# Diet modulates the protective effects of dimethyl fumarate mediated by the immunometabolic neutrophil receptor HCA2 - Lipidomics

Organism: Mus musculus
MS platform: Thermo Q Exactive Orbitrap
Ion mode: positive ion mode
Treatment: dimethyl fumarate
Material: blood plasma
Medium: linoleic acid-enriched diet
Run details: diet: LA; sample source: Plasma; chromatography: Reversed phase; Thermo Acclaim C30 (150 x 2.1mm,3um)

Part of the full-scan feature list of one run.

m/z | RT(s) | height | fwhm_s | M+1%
1360.853 | 810 | 3.7e5 | 11 | 42
1518.906 | 810 | 2.9e5 | 13 | 82
830.648 | 813 | 3.7e6 | 15 | 50
872.653 | 813 | 1.5e6 | 19 | 40
628.604 | 813 | 6.4e5 | 15 | 46
590.548 | 813 | 5.3e5 | 10 | 42
629.512 | 813 | 4.9e5 | 13 | 38
1644.275 | 813 | 4.0e5 | 11 | 87
548.505 | 813 | 3.4e5 | 10 | -
553.460 | 813 | 3.1e5 | 8 | -
1513.950 | 813 | 2.7e5 | 11 | 67
615.572 | 813 | 2.7e5 | 13 | 64
568.567 | 813 | 2.2e5 | 10 | -
615.497 | 813 | 2.0e5 | 11 | -
569.434 | 813 | 1.8e5 | 10 | -
765.562 | 816 | 1.2e6 | 13 | 51
814.714 | 816 | 6.1e5 | 21 | -
876.572 | 816 | 2.9e5 | 62 | -
818.604 | 816 | 2.8e5 | 40 | 47
853.648 | 816 | 2.3e5 | 22 | -
619.492 | 816 | 2.1e5 | 13 | -
972.591 | 818 | 1.0e6 | 40 | 62
1040.578 | 818 | 6.2e5 | 40 | 57
990.746 | 818 | 5.3e5 | 12 | 65
783.635 | 818 | 3.9e5 | 14 | 44
1012.728 | 818 | 3.7e5 | 12 | 58
1176.553 | 818 | 2.5e5 | 30 | -
986.606 | 818 | 2.2e5 | 27 | -
919.620 | 818 | 2.2e5 | 36 | -
806.609 | 818 | 1.9e5 | 15 | -
565.567 | 820 | 3.5e6 | 12 | 40
587.549 | 820 | 1.8e6 | 14 | 44
761.654 | 820 | 1.3e6 | 18 | 53
665.588 | 820 | 4.9e5 | 18 | -
1108.566 | 820 | 4.8e5 | 34 | 53
886.593 | 820 | 3.0e5 | 14 | 54
796.586 | 820 | 2.8e5 | 24 | 55
310.310 | 820 | 2.6e5 | 12 | -
881.640 | 820 | 2.2e5 | 14 | 59
718.576 | 822 | 4.9e5 | 26 | 49
